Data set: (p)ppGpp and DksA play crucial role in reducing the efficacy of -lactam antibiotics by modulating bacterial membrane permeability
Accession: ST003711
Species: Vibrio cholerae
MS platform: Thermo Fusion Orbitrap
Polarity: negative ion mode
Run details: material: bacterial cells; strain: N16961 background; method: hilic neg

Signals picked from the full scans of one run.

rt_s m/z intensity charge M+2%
110 848.471 1.3e4 - -
110 148.994 1.2e4 - -
110 202.028 1.0e4 - -
110 111.034 9.4e3 - -
110 111.005 6.7e3 - -
110 483.919 6.3e3 - -
111 844.983 2.5e4 - -
111 701.644 1.5e4 - -
111 214.908 1.3e4 - -
111 846.980 1.2e4 - -
111 843.985 7.3e3 - -
113 165.019 2.9e4 - -
113 161.905 1.5e4 - -
113 163.902 1.5e4 - -
113 505.967 1.1e4 - -
113 946.755 7.9e3 - -
113 472.456 6.6e3 - -
113 506.633 6.3e3 - -
115 950.244 1.6e4 - -
115 948.247 1.2e4 - -
117 844.317 1.9e4 - -
117 846.314 1.7e4 - -
117 986.991 1.0e4 - -
117 168.067 9.6e3 - -
117 880.319 8.2e3 - -
117 845.236 5.6e3 - -
118 607.660 8.7e3 - -
118 879.652 7.9e3 - -
118 161.009 7.8e3 - -
120 843.239 1.7e4 2 -
120 748.337 1.4e4 - -
120 928.343 1.3e4 - -
120 985.658 8.7e3 - -
122 298.070 5.0e4 - -
122 845.648 2.3e4 - -
122 300.067 1.8e4 - -
122 702.310 1.7e4 - -
122 843.651 1.7e4 - -
122 844.736 1.3e4 - -
122 950.744 1.2e4 2 -
122 339.948 9.4e3 - -
122 340.946 9.0e3 - -
124 216.906 1.8e4 - -
124 804.002 1.6e4 - -
124 942.765 1.2e4 - -
124 184.986 9.7e3 - -
126 979.349 4.6e4 - -
126 497.660 3.9e4 - -
126 137.036 3.4e4 - -
126 800.008 2.0e4 - -
126 927.677 2.0e4 - -
126 842.985 1.8e4 - -
126 889.512 1.2e4 - -
126 749.668 1.2e4 - -
126 870.014 1.1e4 - -
126 918.510 1.1e4 - -
126 903.761 9.9e3 - -
126 804.668 9.3e3 - -
127 424.247 4.1e4 - -
127 874.008 2.9e4 - -
127 295.052 2.6e4 - -
127 842.002 1.8e4 - -
127 553.991 1.8e4 - -
127 945.761 1.8e4 - -
127 947.507 1.7e4 - -
127 518.656 1.7e4 - -
127 929.764 1.4e4 - -
127 878.757 1.3e4 - -
127 604.332 1.2e4 - -
127 841.242 1.1e4 2 -
127 622.665 1.1e4 - -
127 703.641 1.0e4 - -
127 292.071 9.4e3 - -
127 947.255 8.6e3 - -
129 658.001 2.8e4 - -
129 551.328 2.4e4 - -
129 642.996 1.7e4 - -
129 876.760 1.5e4 - -
129 981.679 1.3e4 - -
129 875.762 1.1e4 - -
129 917.013 1.1e4 - -
131 407.989 4.6e4 - -
131 658.666 3.1e4 - -
131 660.663 3.1e4 - -
131 481.323 2.9e4 - -
131 91.967 2.4e4 - -
131 501.654 1.8e4 - -
131 464.321 1.4e4 - -
131 569.994 1.2e4 - -
131 405.992 1.1e4 - -
131 704.307 1.0e4 - -
131 505.301 9.1e3 - -
131 218.903 8.1e3 - -
133 944.512 5.7e4 - -
133 839.504 5.2e4 2 -
133 767.335 2.8e4 - -
133 768.001 2.3e4 - -
133 517.324 2.3e4 - -
133 657.335 2.2e4 - -
133 276.480 2.2e4 - -
133 639.667 1.9e4 - -
133 427.654 1.8e4 - -
133 890.011 1.8e4 2 -
133 604.997 1.7e4 - -
133 944.679 1.6e4 - -
133 496.328 1.6e4 - -
133 443.990 1.6e4 - -
133 733.332 1.5e4 - -
133 661.995 1.5e4 - -
133 820.339 1.5e4 - -
133 434.491 1.4e4 - -
133 949.245 1.4e4 2 -
133 933.260 1.2e4 - -
133 425.251 1.2e4 - -
133 413.981 1.1e4 - -
133 987.656 1.1e4 - -
133 799.343 1.1e4 - -
133 439.484 9.4e3 - -
133 978.350 9.2e3 - -
133 385.482 9.1e3 - -
133 458.995 7.9e3 - -
134 835.344 4.5e4 - -
134 783.672 4.1e4 - -
134 675.668 2.9e4 - -
134 785.669 2.9e4 - -
134 481.989 2.7e4 - -
134 874.673 2.5e4 - -
134 801.339 2.2e4 - -
134 437.487 2.2e4 - -
134 841.003 2.1e4 3 -
134 550.662 2.1e4 - -
134 927.011 2.0e4 - -
134 479.326 1.8e4 - -
134 426.988 1.7e4 - -
134 945.345 1.7e4 - -
134 976.686 1.7e4 - -
134 945.261 1.6e4 - -
134 944.262 1.6e4 - -
134 570.993 1.5e4 - -
134 946.758 1.5e4 1 -
134 286.071 1.5e4 - -
134 879.256 1.4e4 - -
134 929.265 1.1e4 - -
134 662.661 1.1e4 - -
134 597.495 1.1e4 - -
134 294.058 9.8e3 - -
134 502.319 9.0e3 - -
134 986.992 8.7e3 - -
136 836.509 5.7e4 - -
136 946.010 4.8e4 2 -
136 692.670 4.1e4 - -
136 659.332 3.3e4 - -
136 436.488 2.9e4 - -
136 496.994 2.7e4 - -
136 942.515 2.6e4 2 -
136 837.757 2.4e4 2 -
136 764.673 2.3e4 - -
136 491.488 2.3e4 - -
136 983.343 2.2e4 - -
136 838.340 2.2e4 - -
136 821.005 2.2e4 - -
136 445.988 2.0e4 - -
136 800.674 2.0e4 - -
136 605.663 1.9e4 - -
136 747.671 1.9e4 - -
136 926.346 1.8e4 - -
136 304.978 1.7e4 - -
136 587.329 1.7e4 - -
136 438.485 1.7e4 - -
136 876.005 1.5e4 - -
136 877.759 1.4e4 - -
136 749.002 1.4e4 - -
136 461.658 1.4e4 - -
136 930.264 1.4e4 - -
136 931.761 1.4e4 2 -
136 834.512 1.4e4 - -
136 929.009 1.3e4 - -
136 519.987 1.3e4 - -
136 589.327 1.3e4 - -
136 893.007 1.3e4 2 -
136 487.494 1.2e4 - -
136 395.275 1.2e4 - -
136 352.989 1.1e4 - -
136 840.337 1.1e4 - -
136 817.676 8.4e3 - -
138 498.325 5.7e4 - -
138 330.481 5.5e4 - -
138 356.983 5.3e4 - -
138 980.680 5.3e4 - -
138 365.247 5.1e4 1 38
138 981.346 5.0e4 - -
138 248.979 4.9e4 - -
138 515.993 4.6e4 1 73
138 303.980 4.6e4 - -
138 354.986 4.6e4 - -
138 460.993 4.5e4 - -
138 783.006 3.8e4 1 107
138 840.669 3.6e4 - -
138 677.666 3.5e4 - -
138 873.342 3.5e4 - -
138 355.985 3.4e4 - -
138 331.480 3.4e4 - -
138 659.998 3.3e4 - -
138 552.660 3.3e4 - -
138 676.334 3.2e4 - -
138 872.676 3.1e4 - -
138 393.278 3.1e4 - -
138 480.657 3.1e4 - -
138 697.996 3.0e4 - -
138 302.981 2.9e4 - -
138 834.013 2.9e4 - -
138 463.655 2.9e4 3 -
138 327.486 2.9e4 - -
138 802.005 2.8e4 - -
138 786.335 2.8e4 - -
138 500.988 2.8e4 - -
138 872.011 2.7e4 - -
138 802.671 2.6e4 - -
138 551.994 2.6e4 - -
138 982.677 2.6e4 - -
138 461.991 2.6e4 3 -
138 730.669 2.6e4 3 -
138 891.010 2.5e4 2 -
138 383.485 2.5e4 - -
138 435.489 2.4e4 - -
138 489.491 2.4e4 - -
138 641.664 2.4e4 - -
138 490.490 2.3e4 - -
138 299.986 2.2e4 - -
138 199.970 2.2e4 - -
138 803.337 2.1e4 - -
138 640.333 2.1e4 - -
138 661.329 2.1e4 - -
138 875.339 2.0e4 - -
138 768.667 1.9e4 - -
138 488.493 1.9e4 - -
138 358.980 1.9e4 - -
138 275.481 1.9e4 - -
138 871.345 1.9e4 - -
138 948.007 1.8e4 - -
138 984.008 1.8e4 - -
138 305.977 1.7e4 - -
138 679.663 1.7e4 - -
138 146.967 1.6e4 - -
138 764.008 1.5e4 - -
138 606.994 1.5e4 - -
138 408.655 1.3e4 - -
138 836.259 1.3e4 2 -
138 700.978 1.3e4 - -
138 447.319 1.3e4 - -
138 818.342 1.3e4 - -
138 674.337 1.2e4 - -
138 781.009 1.2e4 - -
138 607.660 1.2e4 - -
138 876.671 1.1e4 - -
138 289.194 1.1e4 - -
138 691.340 1.1e4 - -
138 624.662 1.1e4 - -
138 909.343 1.1e4 - -
138 988.323 1.0e4 - -
138 252.974 9.8e3 - -
138 596.497 9.1e3 - -
138 941.017 8.9e3 - -
138 190.037 7.8e3 - -
140 106.923 5.2e4 - -
140 499.657 5.0e4 - -
140 127.943 4.9e4 - -
140 108.920 4.9e4 - -
140 96.987 4.7e4 - -
140 784.337 4.7e4 - -
140 978.683 4.0e4 1 -
140 766.670 3.3e4 - -
140 765.338 3.3e4 - -
140 834.678 3.3e4 3 -
140 250.977 3.0e4 - -
140 678.331 2.9e4 - -
140 408.988 2.9e4 3 -
140 246.982 2.8e4 - -
140 553.325 2.7e4 - -
140 479.992 2.7e4 - -
140 218.941 2.6e4 - -
140 382.486 2.5e4 - -
140 516.659 2.5e4 3 -
140 640.999 2.4e4 - -
140 678.997 2.4e4 - -
140 782.341 2.4e4 - -
140 729.337 2.3e4 - -
140 781.675 2.1e4 - -
140 977.352 2.1e4 - -
140 357.982 2.1e4 - -
140 606.329 2.0e4 - -
140 220.938 2.0e4 - -
140 925.679 2.0e4 - -
140 444.656 1.9e4 - -
140 944.762 1.9e4 - -
140 675.002 1.8e4 - -
140 110.917 1.6e4 - -
140 513.996 1.6e4 - -
140 943.763 1.6e4 - -
140 384.483 1.6e4 - -
140 514.661 1.5e4 - -
140 732.666 1.4e4 - -
140 483.320 1.4e4 - -
140 980.347 1.3e4 - -
140 819.008 1.3e4 - -
140 700.312 1.2e4 - -
140 554.657 1.2e4 - -
140 728.672 1.2e4 - -
140 943.347 1.2e4 - -
140 728.006 1.2e4 - -
140 277.478 1.1e4 - -
140 428.985 1.1e4 - -
140 274.483 1.0e4 - -
140 763.341 9.7e3 - -
140 835.677 9.6e3 - -
140 984.676 9.4e3 - -
140 595.498 8.9e3 - -
141 980.014 5.5e4 1 73
141 945.011 4.8e4 2 -
141 766.004 4.2e4 - -
141 677.000 3.7e4 - -
141 500.322 3.6e4 - -
141 730.003 3.6e4 1 77
141 978.018 3.5e4 1 -
141 835.511 3.5e4 - -
141 127.017 3.2e4 - -
141 942.016 3.1e4 - -
141 642.330 2.5e4 - -
141 445.322 2.5e4 - -
141 840.503 2.4e4 - -
141 930.762 2.0e4 2 -
141 692.005 1.9e4 - -
141 466.984 1.9e4 - -
141 588.661 1.9e4 - -
141 332.479 1.9e4 - -
141 410.652 1.8e4 - -
141 515.327 1.8e4 - -
141 428.320 1.7e4 - -
141 836.343 1.7e4 - -
141 698.662 1.6e4 - -
141 787.001 1.6e4 - -
141 925.015 1.6e4 - -
141 587.995 1.6e4 - -
141 892.508 1.5e4 - -
141 946.675 1.5e4 3 -
141 702.975 1.5e4 - -
141 878.258 1.4e4 - -
141 656.669 1.4e4 - -
141 129.014 1.4e4 - -
141 319.241 1.4e4 - -
141 623.996 1.3e4 - -
141 426.323 1.3e4 - -
141 291.210 1.3e4 - -
141 924.349 1.1e4 - -
141 747.005 1.1e4 - -
141 699.327 9.8e3 - -
141 950.743 9.1e3 - -
141 986.325 8.4e3 - -
143 129.019 4.2e4 - -
143 98.025 3.5e4 - -
143 410.222 2.0e4 - -
143 130.051 2.0e4 - -
143 145.087 1.5e4 - -
143 112.999 1.5e4 - -
143 72.993 1.0e4 - -
143 172.098 9.4e3 - -
145 115.040 4.9e4 - -
145 88.004 4.5e4 - -
145 142.051 4.2e4 - -
145 73.029 3.8e4 - -
145 158.082 3.5e4 - -
145 187.098 2.9e4 - -
145 151.061 2.9e4 - -
145 173.082 2.6e4 - -
145 159.066 2.4e4 - -
145 144.066 2.3e4 - -
145 144.030 2.0e4 - -
145 112.040 2.0e4 - -
145 99.009 1.7e4 - -
145 231.045 1.6e4 - -
145 143.035 1.1e4 - -
145 185.057 1.1e4 - -
145 157.050 1.0e4 - -
145 127.015 9.6e3 - -
145 215.129 8.4e3 - -
147 157.087 3.5e4 - -
147 269.212 2.4e4 - -
147 185.118 1.4e4 - -
147 131.071 1.3e4 - -
147 185.082 1.1e4 - -
147 265.133 1.0e4 - -
147 117.056 1.0e4 - -
147 83.014 9.4e3 - -
147 173.118 6.7e3 - -
149 170.024 3.7e4 - -
149 168.858 2.2e4 - -
149 186.828 1.9e4 - -
149 277.802 1.8e4 - -
149 282.047 1.4e4 - -
149 96.922 1.2e4 - -
